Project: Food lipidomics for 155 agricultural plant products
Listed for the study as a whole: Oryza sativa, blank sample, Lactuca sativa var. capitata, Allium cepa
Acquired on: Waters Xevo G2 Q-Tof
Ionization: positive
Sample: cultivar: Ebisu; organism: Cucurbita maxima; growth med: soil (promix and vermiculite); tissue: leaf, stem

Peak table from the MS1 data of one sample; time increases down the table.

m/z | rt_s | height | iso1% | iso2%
499.473 | 308 | 9.2e2 | - | -
691.501 | 308 | 7.0e2 | - | -
977.612 | 308 | 4.3e2 | - | -
850.652 | 308 | 1.2e3 | - | -
614.458 | 308 | 3.5e2 | - | -
975.732 | 309 | 1.5e3 | - | -
1464.970 | 309 | 1.3e3 | - | -
865.526 | 309 | 1.1e3 | 45 | -
572.452 | 309 | 7.8e2 | - | -
991.746 | 309 | 7.0e2 | - | -
916.526 | 309 | 6.9e2 | - | -
689.503 | 309 | 4.9e2 | - | -
804.641 | 309 | 3.7e2 | - | -
1001.448 | 310 | 4.0e2 | - | -
894.330 | 311 | 1.3e3 | - | -
895.762 | 311 | 8.7e2 | - | -
893.165 | 312 | 5.6e2 | - | -
1340.283 | 314 | 1.1e3 | - | -
615.243 | 314 | 7.4e2 | - | -
896.174 | 314 | 6.0e2 | - | -
896.838 | 314 | 7.1e2 | - | -
981.541 | 314 | 5.0e2 | 51 | -
935.500 | 314 | 4.4e2 | - | -
887.542 | 317 | 1.5e3 | - | -
684.628 | 317 | 9.0e2 | - | -
568.430 | 317 | 5.6e2 | - | -
619.532 | 317 | 5.5e2 | - | -
760.581 | 319 | 1.3e3 | - | -
974.742 | 319 | 7.9e2 | - | -
691.505 | 319 | 5.5e2 | - | -
789.614 | 322 | 1.2e3 | - | -
313.275 | 322 | 1.1e3 | - | -
857.619 | 322 | 9.1e2 | - | -
710.470 | 322 | 5.6e2 | - | -
190.954 | 322 | 5.0e2 | - | -
364.812 | 322 | 3.9e2 | - | -
429.372 | 323 | 1.1e3 | - | -
573.488 | 323 | 5.4e2 | - | -
891.555 | 324 | 1.3e3 | - | -
391.283 | 324 | 1.3e3 | - | -
924.701 | 324 | 7.3e2 | 61 | -
767.632 | 326 | 1.4e3 | - | -
569.436 | 326 | 8.1e2 | - | -
874.524 | 326 | 7.6e2 | - | -
811.620 | 326 | 6.2e2 | - | -
952.738 | 326 | 6.0e2 | - | -
203.180 | 326 | 5.8e2 | - | -
597.467 | 326 | 5.5e2 | - | -
748.601 | 326 | 5.3e2 | - | -
768.650 | 326 | 5.1e2 | - | -
782.569 | 328 | 1.1e3 | - | -
856.613 | 328 | 1.0e3 | - | -
891.512 | 328 | 9.2e2 | - | -
575.510 | 328 | 3.3e2 | - | -
712.490 | 330 | 3.8e2 | - | -
434.825 | 332 | 9.8e2 | 55 | -
1024.758 | 332 | 4.2e2 | - | -
550.413 | 334 | 8.9e2 | - | -
188.959 | 334 | 8.5e2 | - | -
689.485 | 334 | 7.4e2 | - | -
714.506 | 334 | 6.1e2 | - | -
147.932 | 335 | 9.7e2 | - | -
843.605 | 335 | 6.3e2 | - | -
909.534 | 335 | 5.8e2 | - | -
806.531 | 335 | 5.0e2 | - | -
593.594 | 337 | 1.7e3 | - | -
1192.835 | 337 | 7.7e2 | - | -
953.713 | 337 | 3.0e2 | - | -
842.585 | 339 | 1.7e3 | - | -
859.649 | 339 | 1.3e3 | - | -
527.499 | 339 | 1.2e3 | - | -
785.575 | 339 | 1.1e3 | - | -
860.637 | 339 | 1.0e3 | - | -
844.604 | 339 | 6.9e2 | - | -
761.572 | 339 | 5.4e2 | - | -
167.035 | 339 | 5.0e2 | - | -
712.477 | 339 | 4.9e2 | - | -
896.707 | 339 | 4.5e2 | - | -
392.286 | 339 | 4.0e2 | - | -
792.538 | 339 | 3.4e2 | - | -
916.561 | 341 | 1.7e3 | - | -
704.608 | 341 | 9.2e2 | 49 | -
1003.757 | 341 | 7.7e2 | - | -
759.598 | 341 | 4.2e2 | - | -
885.623 | 341 | 4.2e2 | - | -
613.477 | 341 | 3.5e2 | - | -
671.466 | 341 | 3.5e2 | - | -
149.932 | 342 | 9.1e2 | - | -
861.628 | 342 | 7.4e2 | - | -
900.710 | 342 | 6.7e2 | - | -
978.735 | 342 | 6.5e2 | - | -
885.656 | 342 | 3.6e2 | - | -
780.550 | 344 | 1.7e3 | - | -
829.620 | 344 | 1.6e3 | - | -
884.666 | 344 | 9.0e2 | - | -
868.641 | 344 | 8.2e2 | - | -
977.729 | 344 | 5.3e2 | - | -
279.162 | 344 | 4.1e2 | - | -
995.783 | 344 | 3.3e2 | - | -
1051.711 | 345 | 1.7e3 | - | -
978.751 | 345 | 9.7e2 | 45 | -
868.623 | 345 | 9.2e2 | - | -
1070.801 | 345 | 7.5e2 | - | -
1059.771 | 345 | 7.3e2 | - | -
573.489 | 345 | 7.2e2 | - | -
894.696 | 346 | 1.5e3 | 72 | -
848.598 | 346 | 1.2e3 | - | -
759.561 | 346 | 1.1e3 | - | -
413.794 | 346 | 6.3e2 | - | -
862.637 | 346 | 6.1e2 | - | -
1193.844 | 346 | 4.9e2 | - | -
338.340 | 346 | 3.2e2 | - | -
170.131 | 347 | 9.2e2 | - | -
785.590 | 347 | 8.7e2 | - | -
888.545 | 347 | 7.2e2 | - | -
903.557 | 347 | 7.0e2 | - | -
817.648 | 347 | 6.4e2 | - | -
841.658 | 347 | 5.5e2 | - | -
807.534 | 347 | 3.0e2 | - | -
1093.802 | 349 | 1.4e3 | - | -
147.931 | 349 | 9.1e2 | - | -
889.591 | 349 | 6.5e2 | - | -
892.525 | 349 | 6.0e2 | - | -
691.506 | 349 | 5.3e2 | - | -
793.612 | 349 | 3.6e2 | - | -
537.434 | 349 | 3.4e2 | - | -
896.666 | 350 | 1.1e3 | - | -
448.828 | 350 | 9.9e2 | - | -
884.624 | 350 | 6.2e2 | - | -
991.599 | 350 | 6.1e2 | - | -
449.338 | 350 | 6.0e2 | - | -
378.333 | 350 | 5.2e2 | - | -
804.638 | 350 | 3.8e2 | - | -
792.550 | 350 | 3.6e2 | - | -
710.490 | 350 | 3.4e2 | - | -
1002.791 | 352 | 1.7e3 | - | -
835.642 | 352 | 1.3e3 | - | -
688.486 | 352 | 1.2e3 | 46 | -
901.538 | 353 | 1.6e3 | - | -
688.472 | 353 | 9.2e2 | - | -
836.676 | 353 | 8.9e2 | - | -
692.648 | 353 | 6.1e2 | - | -
908.526 | 353 | 3.1e2 | - | -
887.510 | 355 | 1.1e3 | - | -
689.625 | 355 | 5.6e2 | - | -
861.064 | 355 | 4.5e2 | - | -
884.639 | 357 | 9.9e2 | - | -
810.609 | 357 | 9.6e2 | - | -
889.514 | 357 | 7.5e2 | - | -
801.649 | 357 | 5.7e2 | - | -
149.025 | 358 | 1.2e3 | - | -
170.127 | 358 | 9.9e2 | - | -
861.661 | 358 | 8.4e2 | - | -
448.840 | 358 | 7.1e2 | - | -
750.599 | 358 | 4.1e2 | - | -
424.792 | 360 | 1.5e3 | 83 | -
1028.774 | 360 | 1.5e3 | 86 | -
952.739 | 360 | 1.4e3 | - | -
819.662 | 360 | 1.1e3 | 43 | -
489.470 | 360 | 9.5e2 | - | -
895.553 | 360 | 8.2e2 | - | -
571.440 | 360 | 5.2e2 | - | -
848.565 | 360 | 5.1e2 | - | -
797.648 | 360 | 4.0e2 | - | -
413.802 | 360 | 3.6e2 | - | -
833.694 | 361 | 1.7e3 | - | -
899.638 | 361 | 1.6e3 | - | -
870.647 | 361 | 1.3e3 | - | -
795.646 | 361 | 1.1e3 | - | -
823.629 | 361 | 7.7e2 | - | -
363.259 | 361 | 7.2e2 | - | -
812.627 | 361 | 6.5e2 | - | -
785.544 | 361 | 3.6e2 | - | -
813.652 | 363 | 1.6e3 | - | -
785.651 | 363 | 9.0e2 | - | -
1029.795 | 363 | 8.2e2 | - | -
979.760 | 363 | 7.6e2 | 48 | -
884.622 | 363 | 7.1e2 | - | -
827.639 | 363 | 5.8e2 | - | -
712.495 | 363 | 5.7e2 | - | -
872.796 | 364 | 1.0e3 | - | -
899.684 | 364 | 4.4e2 | - | -
838.705 | 365 | 1.4e3 | - | -
873.713 | 365 | 9.5e2 | - | -
698.654 | 365 | 9.2e2 | - | -
874.470 | 365 | 6.8e2 | - | -
507.483 | 365 | 5.2e2 | - | -
930.632 | 365 | 4.3e2 | - | -
845.701 | 369 | 1.6e3 | - | -
760.581 | 369 | 5.2e2 | - | -
397.381 | 370 | 1.5e3 | - | -
894.553 | 370 | 1.4e3 | - | -
165.129 | 370 | 1.3e3 | - | -
823.675 | 370 | 1.1e3 | - | -
784.538 | 370 | 9.4e2 | - | -
817.646 | 370 | 4.2e2 | - | -
171.151 | 370 | 3.6e2 | - | -
900.743 | 372 | 1.5e3 | - | -
870.703 | 372 | 1.3e3 | - | -
899.652 | 372 | 1.1e3 | 65 | -
784.586 | 372 | 1.0e3 | - | -
1441.889 | 372 | 7.9e2 | - | -
716.520 | 372 | 4.8e2 | - | -
781.541 | 372 | 4.3e2 | - | -
1441.954 | 372 | 3.4e2 | - | -
536.442 | 372 | 3.2e2 | - | -
688.489 | 374 | 1.5e3 | - | -
882.695 | 374 | 9.2e2 | - | -
554.553 | 374 | 6.0e2 | - | -
844.644 | 374 | 5.9e2 | - | -
190.962 | 374 | 5.3e2 | - | -
978.769 | 374 | 4.9e2 | - | -
882.678 | 376 | 6.0e2 | - | -
690.500 | 378 | 1.2e3 | 32 | -
759.565 | 378 | 5.2e2 | - | -
778.537 | 379 | 1.1e3 | - | -
190.958 | 379 | 8.6e2 | - | -
603.565 | 379 | 8.5e2 | - | -
1036.752 | 379 | 7.5e2 | - | -
785.570 | 379 | 6.6e2 | - | -
462.852 | 379 | 5.8e2 | - | -
643.603 | 379 | 5.4e2 | - | -
710.493 | 379 | 5.2e2 | - | -
203.179 | 379 | 3.6e2 | - | -
845.671 | 379 | 3.3e2 | - | -
780.533 | 381 | 1.3e3 | 48 | -
1460.991 | 381 | 1.1e3 | - | -
784.549 | 381 | 1.0e3 | - | -
607.564 | 381 | 8.6e2 | - | -
613.570 | 381 | 8.5e2 | - | -
739.478 | 381 | 8.2e2 | - | -
701.606 | 381 | 4.8e2 | - | -
799.650 | 381 | 4.6e2 | - | -
787.590 | 381 | 4.2e2 | - | -
425.795 | 381 | 3.5e2 | - | -
842.569 | 381 | 3.2e2 | - | -
535.428 | 383 | 1.2e3 | - | -
780.542 | 383 | 1.2e3 | - | -
737.483 | 383 | 9.5e2 | - | -
1444.934 | 383 | 4.4e2 | - | -
716.526 | 383 | 3.8e2 | - | -
782.532 | 383 | 3.1e2 | - | -
391.279 | 384 | 1.2e3 | - | -
784.640 | 384 | 1.0e3 | - | -
779.538 | 384 | 6.9e2 | - | -
1062.775 | 384 | 6.6e2 | - | -
840.669 | 384 | 5.1e2 | - | -
832.231 | 384 | 4.5e2 | - | -
177.168 | 384 | 4.1e2 | - | -
712.500 | 384 | 3.1e2 | - | -
752.724 | 385 | 1.4e3 | 73 | -
188.960 | 385 | 8.6e2 | - | -
536.433 | 385 | 7.2e2 | - | -
569.436 | 385 | 6.9e2 | - | -
981.771 | 385 | 4.8e2 | - | -
392.290 | 385 | 4.2e2 | - | -
846.722 | 386 | 7.7e2 | - | -
688.503 | 386 | 7.4e2 | 25 | -
170.134 | 386 | 5.8e2 | - | -
581.434 | 386 | 4.5e2 | - | -
714.501 | 387 | 9.3e2 | - | -
910.743 | 387 | 9.2e2 | - | -
1443.931 | 387 | 7.6e2 | - | -
713.481 | 387 | 5.0e2 | - | -
908.535 | 387 | 4.7e2 | - | -
846.704 | 388 | 1.4e3 | 58 | -
554.552 | 388 | 7.7e2 | - | -
821.639 | 388 | 6.4e2 | 65 | -
1461.914 | 389 | 8.7e2 | - | -
702.633 | 389 | 5.0e2 | - | -
338.339 | 389 | 5.0e2 | - | -
886.722 | 389 | 4.1e2 | - | -
899.627 | 389 | 3.8e2 | - | -
414.301 | 390 | 9.0e2 | - | -
863.673 | 390 | 5.5e2 | - | -
573.496 | 390 | 5.0e2 | - | -
551.564 | 390 | 3.0e2 | - | -
896.706 | 391 | 1.1e3 | 61 | -
905.764 | 391 | 1.0e3 | - | -
870.630 | 391 | 8.8e2 | - | -
846.683 | 391 | 8.6e2 | - | -
757.555 | 391 | 8.2e2 | - | -
712.486 | 391 | 7.2e2 | - | -
878.665 | 391 | 5.6e2 | - | -
765.610 | 391 | 5.4e2 | - | -
748.621 | 391 | 3.7e2 | - | -
568.566 | 391 | 3.7e2 | - | -
785.556 | 391 | 3.6e2 | - | -
338.344 | 391 | 3.3e2 | - | -
536.417 | 391 | 3.1e2 | - | -
893.540 | 392 | 1.6e3 | - | -
814.666 | 392 | 1.4e3 | - | -
652.663 | 392 | 9.7e2 | 37 | -
759.569 | 392 | 4.7e2 | - | -
671.468 | 392 | 3.3e2 | - | -
413.799 | 393 | 1.6e3 | - | -
565.554 | 393 | 7.3e2 | - | -
1055.777 | 393 | 7.0e2 | - | -
750.626 | 393 | 5.6e2 | - | -
728.651 | 393 | 3.3e2 | - | -
781.558 | 393 | 3.0e2 | - | -
414.295 | 394 | 7.9e2 | - | -
785.578 | 394 | 5.7e2 | - | -
874.563 | 394 | 8.3e2 | - | -
581.471 | 394 | 4.8e2 | - | -
569.434 | 394 | 4.6e2 | - | -
664.646 | 394 | 3.1e2 | - | -
1463.949 | 395 | 9.7e2 | - | -
778.527 | 395 | 1.7e3 | 32 | -
544.545 | 395 | 8.5e2 | - | -
870.611 | 395 | 7.1e2 | - | -
1464.989 | 395 | 5.2e2 | - | -
1076.827 | 395 | 5.1e2 | - | -
1443.952 | 395 | 5.0e2 | - | -
1077.862 | 395 | 4.1e2 | 47 | -
897.730 | 395 | 3.4e2 | - | -
1032.810 | 396 | 1.6e3 | 78 | -
413.795 | 396 | 1.2e3 | - | -
690.506 | 396 | 9.1e2 | - | -
725.642 | 396 | 5.5e2 | - | -
1437.947 | 396 | 5.1e2 | - | -
692.512 | 396 | 4.8e2 | - | -
825.650 | 396 | 3.5e2 | - | -
780.022 | 396 | 3.2e2 | - | -
844.718 | 396 | 3.1e2 | - | -
873.719 | 396 | 3.1e2 | - | -
551.426 | 397 | 1.5e3 | - | -
429.312 | 397 | 9.2e2 | 26 | -
751.611 | 397 | 7.6e2 | - | -
758.581 | 397 | 6.6e2 | - | -
1445.939 | 397 | 5.2e2 | - | -
712.499 | 397 | 3.5e2 | - | -
865.684 | 398 | 1.6e3 | 57 | 32
784.568 | 398 | 1.0e3 | - | -
844.681 | 398 | 4.6e2 | - | -
855.661 | 398 | 4.5e2 | - | -
924.683 | 398 | 3.1e2 | - | -
759.575 | 399 | 5.9e2 | - | -
710.468 | 399 | 5.6e2 | - | -
708.684 | 400 | 9.0e2 | - | -
738.696 | 400 | 6.2e2 | - | -
545.546 | 400 | 5.7e2 | - | -
593.470 | 400 | 3.6e2 | - | -
714.514 | 400 | 3.3e2 | - | -
751.587 | 400 | 9.3e2 | - | -
190.959 | 400 | 9.2e2 | - | -
913.769 | 400 | 8.8e2 | - | -
537.568 | 400 | 6.8e2 | - | -
907.509 | 400 | 6.6e2 | - | -
886.745 | 400 | 5.0e2 | - | -
733.595 | 400 | 4.1e2 | - | -
930.775 | 400 | 4.0e2 | - | -
1458.947 | 400 | 3.1e2 | - | -
757.551 | 401 | 8.5e2 | - | -
1467.889 | 401 | 3.2e2 | - | -
828.657 | 401 | 3.0e2 | - | -
536.511 | 401 | 1.4e3 | - | -
913.754 | 401 | 9.8e2 | - | -
552.534 | 401 | 9.0e2 | - | -
846.685 | 401 | 7.8e2 | - | -
691.513 | 401 | 5.7e2 | - | -
573.481 | 401 | 5.6e2 | - | -
1445.906 | 401 | 5.1e2 | - | -
786.611 | 401 | 4.6e2 | - | -
574.495 | 401 | 4.4e2 | - | -
129.101 | 401 | 3.4e2 | - | -
519.565 | 401 | 3.3e2 | - | -
391.284 | 401 | 1.4e3 | - | -
896.696 | 401 | 8.6e2 | - | -
519.538 | 401 | 5.3e2 | - | -
889.759 | 401 | 4.3e2 | - | -
712.635 | 401 | 3.6e2 | - | -
1102.833 | 402 | 9.0e2 | - | -
929.609 | 402 | 6.7e2 | - | -
1460.930 | 402 | 6.0e2 | - | -
1464.968 | 402 | 6.0e2 | - | -
505.501 | 402 | 1.6e3 | 35 | -
188.958 | 402 | 7.7e2 | - | -
896.718 | 402 | 5.9e2 | 87 | 91
1442.894 | 402 | 5.0e2 | - | -
779.539 | 402 | 4.7e2 | - | -
709.691 | 402 | 3.4e2 | - | -
895.513 | 402 | 3.1e2 | - | -
149.024 | 402 | 1.2e3 | - | -
870.619 | 402 | 7.8e2 | - | -
856.684 | 402 | 5.2e2 | - | -
1063.784 | 402 | 4.4e2 | 73 | -
279.156 | 402 | 4.2e2 | - | -
908.519 | 402 | 4.0e2 | - | -
826.585 | 402 | 3.9e2 | - | -
1103.850 | 402 | 3.6e2 | - | -
553.448 | 402 | 1.5e3 | - | -
857.687 | 402 | 7.2e2 | - | -
892.548 | 402 | 5.7e2 | - | -
786.640 | 402 | 5.1e2 | - | -
917.703 | 402 | 4.5e2 | - | -
887.745 | 402 | 4.1e2 | - | -
714.483 | 402 | 3.2e2 | - | -
595.476 | 403 | 4.5e2 | - | -
569.427 | 403 | 3.7e2 | - | -
